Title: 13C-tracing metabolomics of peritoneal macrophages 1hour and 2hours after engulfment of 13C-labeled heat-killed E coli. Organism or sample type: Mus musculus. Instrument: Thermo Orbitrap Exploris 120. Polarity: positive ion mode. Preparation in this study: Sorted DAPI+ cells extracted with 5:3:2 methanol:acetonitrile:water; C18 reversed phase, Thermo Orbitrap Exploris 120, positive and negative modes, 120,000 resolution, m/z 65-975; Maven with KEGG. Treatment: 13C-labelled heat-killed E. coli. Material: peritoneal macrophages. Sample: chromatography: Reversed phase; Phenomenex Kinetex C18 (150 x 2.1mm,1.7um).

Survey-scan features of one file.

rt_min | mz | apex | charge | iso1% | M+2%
0.58 | 752.831 | 5.1e5 | - | - | -
0.58 | 744.844 | 4.8e5 | - | - | -
0.58 | 778.838 | 4.7e5 | - | - | -
0.58 | 684.844 | 4.6e5 | - | - | -
0.58 | 676.857 | 4.5e5 | - | - | -
0.58 | 820.819 | 4.2e5 | - | - | -
0.58 | 642.863 | 4.0e5 | - | - | -
0.58 | 812.832 | 3.9e5 | 1 | 19 | -
0.58 | 425.215 | 3.8e5 | 1 | 17 | -
0.58 | 726.825 | 3.6e5 | - | - | -
0.58 | 189.160 | 3.1e5 | - | - | -
0.58 | 692.831 | 3.1e5 | - | - | -
0.58 | 668.870 | 3.0e5 | - | - | -
0.58 | 846.826 | 2.7e5 | - | - | -
0.58 | 828.807 | 2.7e5 | - | - | -
0.58 | 658.837 | 2.7e5 | - | - | -
0.58 | 888.806 | 2.6e5 | - | - | -
0.58 | 265.112 | 2.4e5 | - | - | -
0.58 | 736.857 | 2.4e5 | - | - | -
0.58 | 862.799 | 2.3e5 | - | - | -
0.58 | 608.869 | 2.1e5 | - | - | -
0.58 | 914.813 | 2.0e5 | - | - | -
0.58 | 880.819 | 2.0e5 | - | - | -
0.58 | 896.794 | 1.9e5 | - | - | -
0.58 | 441.189 | 1.8e5 | - | - | -
0.58 | 219.083 | 1.8e5 | - | - | -
0.58 | 600.883 | 1.8e5 | - | - | -
0.58 | 964.781 | 1.7e5 | - | - | -
0.58 | 804.845 | 1.7e5 | - | - | -
0.58 | 440.870 | 1.6e5 | - | - | -
0.58 | 372.882 | 1.6e5 | - | - | -
0.58 | 974.814 | 1.4e5 | - | - | -
0.58 | 930.787 | 1.4e5 | - | - | -
0.58 | 312.911 | 1.4e5 | - | - | -
0.58 | 197.101 | 1.3e5 | - | - | -
0.58 | 70.542 | 1.3e5 | - | - | -
0.58 | 624.845 | 1.3e5 | - | - | -
0.58 | 78.096 | 1.1e5 | - | - | -
0.58 | 365.194 | 1.0e5 | - | - | -
0.58 | 696.846 | 1.0e5 | - | - | -
0.58 | 275.891 | 9.8e4 | - | - | -
0.58 | 644.833 | 9.5e4 | - | - | -
0.58 | 712.820 | 8.8e4 | - | - | -
0.58 | 764.833 | 8.3e4 | - | - | -
0.58 | 783.816 | 7.9e4 | - | - | -
0.58 | 200.041 | 6.3e4 | - | - | -
0.58 | 456.844 | 5.8e4 | - | - | -
0.58 | 420.885 | 5.7e4 | - | - | -
0.58 | 361.890 | 5.4e4 | - | - | -
0.58 | 848.795 | 4.6e4 | - | - | -
0.58 | 246.181 | 4.0e4 | - | - | -
0.58 | 277.910 | 4.0e4 | - | - | -
0.58 | 436.859 | 3.9e4 | - | - | -
0.58 | 394.874 | 8.8e5 | - | - | -
0.58 | 462.862 | 8.6e5 | - | - | -
0.58 | 530.849 | 6.5e5 | - | - | -
0.58 | 734.812 | 6.3e5 | - | - | -
0.58 | 666.824 | 5.8e5 | - | - | -
0.58 | 598.837 | 5.7e5 | - | - | -
0.58 | 802.799 | 5.4e5 | - | - | -
0.58 | 326.887 | 5.0e5 | - | - | -
0.58 | 870.786 | 3.8e5 | - | - | -
0.58 | 794.812 | 3.6e5 | - | - | -
0.58 | 760.818 | 3.5e5 | - | - | -
0.58 | 190.912 | 3.5e5 | - | - | -
0.58 | 938.774 | 2.6e5 | - | - | -
0.58 | 156.042 | 2.6e5 | - | - | -
0.58 | 478.836 | 1.6e5 | - | - | -
0.58 | 274.873 | 1.6e5 | - | - | -
0.58 | 124.923 | 1.3e5 | - | - | -
0.58 | 576.845 | 1.3e5 | - | - | -
0.58 | 818.773 | 1.3e5 | - | - | -
0.58 | 682.798 | 1.2e5 | - | - | -
0.58 | 614.811 | 1.1e5 | - | - | -
0.58 | 306.895 | 1.0e5 | - | - | -
0.58 | 532.847 | 9.3e4 | - | - | -
0.58 | 780.807 | 8.0e4 | 1 | 47 | -
0.58 | 600.835 | 7.5e4 | - | - | -
0.58 | 349.892 | 7.5e4 | - | - | -
0.58 | 301.075 | 7.4e4 | - | - | -
0.58 | 193.131 | 7.0e4 | - | - | -
0.58 | 320.867 | 6.7e4 | - | - | -
0.58 | 328.885 | 6.1e4 | - | - | -
0.58 | 185.115 | 6.1e4 | - | - | -
0.58 | 173.078 | 5.4e4 | - | - | -
0.58 | 417.879 | 4.9e4 | - | - | -
0.58 | 556.860 | 4.2e4 | - | - | -
0.59 | 122.081 | 7.4e5 | - | - | -
0.59 | 351.057 | 5.6e5 | - | - | -
0.59 | 419.045 | 4.3e5 | - | - | -
0.59 | 299.044 | 3.3e5 | - | - | -
0.59 | 144.063 | 3.1e5 | - | - | -
0.59 | 487.032 | 2.9e5 | - | - | -
0.59 | 140.068 | 1.2e5 | - | - | -
0.59 | 357.250 | 8.0e4 | - | - | -
0.59 | 281.904 | 6.6e4 | - | - | -
0.59 | 491.032 | 4.9e4 | - | - | -
0.59 | 185.990 | 7.1e5 | - | - | -
0.59 | 207.972 | 5.4e5 | - | - | -
0.59 | 277.062 | 5.4e5 | 1 | 6 | -
